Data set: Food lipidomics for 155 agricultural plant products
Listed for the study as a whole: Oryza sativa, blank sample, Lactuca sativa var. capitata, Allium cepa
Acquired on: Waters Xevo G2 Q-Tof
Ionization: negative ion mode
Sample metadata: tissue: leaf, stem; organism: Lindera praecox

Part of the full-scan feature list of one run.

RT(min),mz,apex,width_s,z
11.18,697.479,1.9e2,5,-
11.18,909.879,1.8e2,4,-
11.18,123.054,1.8e2,1,-
11.19,124.049,3.2e2,3,-
11.19,322.712,5.4e2,3,-
11.19,146.880,2.0e2,4,-
11.19,120.059,1.3e2,2,-
11.20,671.461,4.8e2,2,-
11.20,219.845,4.0e2,4,-
11.20,197.811,4.0e2,4,-
11.20,148.050,2.3e2,2,-
11.21,142.883,3.3e2,4,-
11.21,672.475,2.6e2,4,-
11.21,696.476,1.9e2,4,-
11.21,136.049,1.4e2,3,-
11.22,344.192,2.0e2,3,-
11.22,286.754,1.4e2,4,-
11.22,293.175,1.6e2,2,-
11.23,669.469,2.2e2,4,-
11.23,669.449,5.0e2,5,-
11.23,693.442,3.5e2,2,-
11.23,697.489,2.1e2,1,-
11.24,693.454,2.4e2,5,-
11.25,146.966,5.1e2,1,-
11.25,123.057,2.2e2,3,-
11.25,109.042,5.5e2,3,-
11.26,299.195,4.7e2,2,-
11.26,181.932,4.6e2,2,-
11.26,261.890,2.2e2,2,-
11.26,157.930,1.3e2,1,-
11.28,139.007,2.3e2,2,-
11.28,158.976,7.0e2,7,-
11.28,146.967,3.1e2,4,-
11.28,195.813,2.9e2,2,-
11.29,671.462,6.1e2,3,-
11.29,142.879,3.1e2,3,-
11.29,693.443,2.9e2,3,-
11.29,148.052,2.1e2,3,-
11.29,101.934,1.8e2,2,-
11.30,123.054,1.6e2,2,-
11.31,109.041,8.2e2,4,-
11.31,219.844,4.7e2,2,-
11.32,299.206,5.0e2,2,-
11.32,695.469,4.2e2,4,-
11.32,124.052,1.7e2,3,-
11.32,159.976,2.4e2,3,-
11.32,139.003,2.2e2,1,-
11.33,672.465,3.6e2,2,1
11.33,137.008,1.4e2,2,-
11.33,146.874,1.3e2,2,-
11.33,121.039,3.5e2,1,-
11.33,694.460,2.0e2,2,-
11.33,938.518,1.4e2,3,-
11.35,101.935,2.0e2,3,-
11.35,693.449,2.4e2,2,-
11.35,670.448,1.9e2,2,-
11.35,146.880,1.4e2,3,-
11.36,199.806,2.2e2,1,-
11.36,322.716,4.0e2,2,-
11.36,671.463,4.9e2,8,-
11.36,159.979,1.9e2,2,-
11.36,670.462,1.6e2,2,-
11.37,195.804,2.4e2,3,-
11.37,201.960,1.9e2,2,-
11.37,695.477,3.0e2,3,-
11.38,157.930,1.9e2,1,-
11.38,148.053,2.1e2,2,-
11.39,693.436,1.9e2,1,-
11.39,324.713,1.7e2,1,-
11.39,697.477,1.7e2,2,-
11.39,187.944,1.4e2,2,-
11.39,219.845,4.9e2,2,-
11.40,123.058,1.5e2,1,-
11.41,447.102,1.3e2,2,-
11.41,119.949,1.8e2,3,-
11.41,142.882,3.2e2,3,-
11.42,109.038,6.7e2,3,-
11.42,671.454,3.1e2,2,-
11.43,695.468,4.1e2,2,1
11.43,123.054,2.2e2,1,-
11.43,693.429,1.9e2,1,-
11.44,162.843,2.1e2,2,-
11.45,299.207,5.0e2,2,-
11.46,320.717,2.8e2,4,-
11.46,673.471,3.6e2,2,-
11.47,219.845,4.8e2,3,-
11.47,300.202,1.7e2,2,-
11.47,673.499,1.6e2,2,-
11.48,121.037,1.7e2,2,-
11.48,319.233,1.7e2,2,-
11.49,182.857,2.3e2,2,-
11.49,952.515,1.5e2,4,-
11.49,146.964,3.9e2,3,-
11.49,199.805,2.8e2,3,-
11.49,182.836,1.7e2,6,-
11.50,195.810,3.2e2,2,-
11.50,119.946,2.2e2,2,-
11.50,162.896,1.4e2,2,-
11.50,756.452,1.7e2,1,-
11.51,695.463,5.2e2,6,-
